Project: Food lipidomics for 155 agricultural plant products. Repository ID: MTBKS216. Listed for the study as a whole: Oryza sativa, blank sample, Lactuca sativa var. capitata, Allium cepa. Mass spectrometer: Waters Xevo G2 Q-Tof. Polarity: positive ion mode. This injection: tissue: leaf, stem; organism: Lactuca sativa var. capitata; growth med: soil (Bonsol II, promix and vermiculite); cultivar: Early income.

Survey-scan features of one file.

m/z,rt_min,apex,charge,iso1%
673.473,10.61,3.0e2,-,-
871.566,10.62,9.0e2,-,-
913.876,10.62,6.9e2,1,26
169.129,10.62,4.5e2,-,-
139.124,10.62,3.4e2,-,-
782.581,10.63,3.3e2,-,-
914.872,10.63,3.1e2,-,-
758.558,10.63,4.4e2,-,-
125.108,10.64,3.1e2,-,-
409.385,10.65,7.3e2,-,-
712.487,10.65,6.9e2,1,54
241.206,10.65,3.6e2,-,-
912.872,10.65,8.3e2,-,-
715.510,10.65,5.8e2,-,-
149.024,10.66,8.2e2,-,-
913.889,10.66,5.1e2,-,-
895.536,10.66,3.1e2,-,-
169.133,10.66,4.9e2,-,-
171.150,10.66,3.0e2,-,-
913.874,10.67,5.5e2,1,56
410.382,10.67,4.1e2,-,-
1128.075,10.67,8.3e2,-,-
190.962,10.67,7.8e2,-,-
699.488,10.67,4.6e2,-,-
716.519,10.68,4.2e2,-,-
575.503,10.68,3.9e2,-,-
714.505,10.68,1.1e3,-,-
872.578,10.68,6.3e2,1,78
392.287,10.68,4.9e2,-,-
575.487,10.69,5.7e2,-,-
782.564,10.69,5.1e2,-,-
279.160,10.69,4.4e2,-,-
719.457,10.69,4.1e2,-,-
1129.037,10.69,3.5e2,-,-
914.874,10.69,3.3e2,-,-
697.485,10.70,4.9e2,-,-
151.122,10.70,4.2e2,-,-
895.552,10.70,3.4e2,-,-
715.503,10.70,7.0e2,-,-
139.126,10.70,4.4e2,-,-
125.112,10.70,3.0e2,-,-
188.959,10.70,1.0e3,-,-
1218.937,10.70,6.7e2,-,-
712.477,10.70,5.8e2,-,-
241.204,10.70,4.6e2,-,-
758.569,10.71,4.2e2,-,-
118.085,10.71,4.0e2,-,-
690.509,10.72,8.6e2,-,-
169.130,10.72,8.4e2,-,-
536.439,10.72,8.2e2,-,-
712.488,10.72,6.1e2,-,-
691.524,10.72,5.8e2,-,-
167.035,10.72,5.1e2,-,-
391.285,10.73,1.5e3,-,-
1217.943,10.73,5.8e2,-,-
183.153,10.73,4.4e2,-,-
171.149,10.73,4.3e2,-,-
147.933,10.73,1.2e3,-,-
1215.934,10.73,5.0e2,-,-
170.131,10.74,9.9e2,-,-
409.382,10.74,5.8e2,-,-
688.490,10.74,3.9e2,-,-
1129.111,10.74,3.0e2,-,-
784.583,10.75,4.1e2,-,-
872.553,10.75,3.5e2,-,-
716.530,10.75,3.0e2,-,-
715.500,10.76,5.1e2,-,-
690.499,10.76,1.0e3,-,-
1217.903,10.76,6.4e2,-,-
712.476,10.76,5.5e2,1,69
712.512,10.76,3.0e2,-,-
688.475,10.77,3.5e2,-,-
691.517,10.78,6.1e2,-,-
711.458,10.78,4.5e2,-,-
688.505,10.78,3.1e2,-,-
409.375,10.78,4.6e2,-,-
129.103,10.79,4.1e2,-,-
673.486,10.79,3.4e2,-,-
690.511,10.79,9.9e2,-,-
688.490,10.79,3.6e2,-,-
537.439,10.79,3.0e2,-,-
1128.051,10.80,9.9e2,-,-
1234.091,10.80,9.6e2,-,-
712.497,10.80,6.5e2,1,63
758.570,10.80,4.4e2,-,-
871.573,10.80,1.1e3,-,-
691.495,10.80,4.9e2,-,-
780.544,10.80,3.1e2,-,-
169.135,10.81,6.6e2,-,-
207.159,10.82,3.7e2,-,-
183.147,10.82,3.4e2,-,-
692.514,10.82,3.2e2,-,-
409.382,10.83,5.0e2,-,-
717.529,10.83,3.5e2,-,-
892.519,10.83,3.5e2,-,-
782.585,10.83,4.7e2,-,-
1235.094,10.83,4.6e2,-,-
111.092,10.84,4.3e2,-,-
188.956,10.84,9.4e2,-,-
338.335,10.84,3.8e2,-,-
872.568,10.85,6.6e2,-,-
715.514,10.85,5.1e2,-,-
199.171,10.85,4.5e2,-,-
139.118,10.85,4.4e2,-,-
129.102,10.85,4.4e2,-,-
756.555,10.85,3.0e2,-,-
1234.071,10.86,4.5e2,-,-
536.441,10.86,5.0e2,-,-
712.479,10.87,6.5e2,-,-
392.288,10.87,4.7e2,-,-
1235.076,10.87,3.2e2,-,-
279.151,10.88,3.1e2,-,-
690.506,10.89,1.1e3,-,-
697.468,10.89,5.0e2,-,-
170.129,10.89,1.1e3,-,-
279.161,10.89,6.1e2,-,-
139.122,10.89,5.0e2,-,-
715.527,10.89,3.4e2,-,-
758.551,10.89,3.2e2,-,-
188.959,10.90,8.8e2,-,-
1235.097,10.91,4.2e2,-,-
129.104,10.91,3.7e2,-,-
147.931,10.91,9.7e2,-,-
893.527,10.91,5.0e2,-,-
171.148,10.92,4.8e2,-,-
392.283,10.92,3.6e2,-,-
129.100,10.92,4.5e2,-,-
690.503,10.93,8.2e2,-,-
872.574,10.93,6.6e2,-,-
279.154,10.93,4.9e2,-,-
894.520,10.93,4.8e2,-,-
782.581,10.94,4.5e2,-,-
696.476,10.94,4.3e2,-,-
688.487,10.94,3.5e2,-,-
575.496,10.94,3.5e2,-,-
689.494,10.94,3.3e2,-,-
149.023,10.94,8.4e2,-,-
537.443,10.94,3.4e2,-,-
188.962,10.96,7.9e2,-,-
695.449,10.96,3.8e2,-,-
199.169,10.96,3.8e2,-,-
167.031,10.96,5.4e2,-,-
1248.064,10.96,3.9e2,-,-
241.203,10.97,7.2e2,-,-
128.102,10.97,3.9e2,-,-
893.545,10.97,6.2e2,-,-
758.567,10.97,4.5e2,-,-
536.441,10.97,4.4e2,-,-
149.931,10.98,1.1e3,-,-
690.503,10.98,9.0e2,-,-
716.511,10.98,3.5e2,-,-
207.161,10.98,3.1e2,-,-
712.494,10.98,6.1e2,-,-
139.127,10.98,3.1e2,-,-
170.132,10.99,1.1e3,-,-
712.483,10.99,9.5e2,-,-
872.596,10.99,6.3e2,-,-
338.337,10.99,5.3e2,-,-
695.480,10.99,4.7e2,-,-
1247.060,11.00,5.6e2,-,-
782.564,11.00,5.0e2,-,-
279.157,11.00,4.0e2,-,-
713.515,11.00,3.5e2,-,-
129.101,11.01,3.2e2,-,-
714.506,11.01,1.1e3,-,-
893.528,11.01,5.6e2,-,-
719.459,11.01,3.2e2,-,-
391.284,11.02,1.5e3,1,37
894.548,11.02,4.1e2,-,-
170.128,11.03,7.8e2,-,-
718.530,11.03,4.0e2,-,-
183.099,11.03,3.4e2,-,-
715.509,11.03,5.3e2,-,-
129.105,11.03,3.7e2,-,-
717.442,11.03,3.6e2,-,-
169.134,11.04,8.6e2,-,-
536.442,11.04,4.1e2,-,-
1247.094,11.04,5.6e2,-,-
171.148,11.05,4.2e2,-,-
1248.073,11.05,3.5e2,-,-
170.131,11.06,9.7e2,-,-
155.110,11.06,4.3e2,-,-
690.507,11.06,8.3e2,-,-
167.036,11.06,6.9e2,-,-
688.494,11.06,3.8e2,-,-
149.018,11.06,3.0e2,-,-
695.461,11.07,5.1e2,-,-
338.340,11.07,3.6e2,-,-
711.475,11.07,3.6e2,-,-
279.161,11.07,3.1e2,-,-
147.932,11.07,1.2e3,-,-
190.959,11.07,8.8e2,-,-
536.435,11.07,5.4e2,-,-
782.562,11.07,5.1e2,-,-
691.510,11.07,4.8e2,-,-
712.463,11.08,6.7e2,-,-
391.278,11.08,1.2e3,-,-
893.521,11.08,7.9e2,-,-
125.107,11.08,3.5e2,-,-
575.498,11.08,3.3e2,1,35
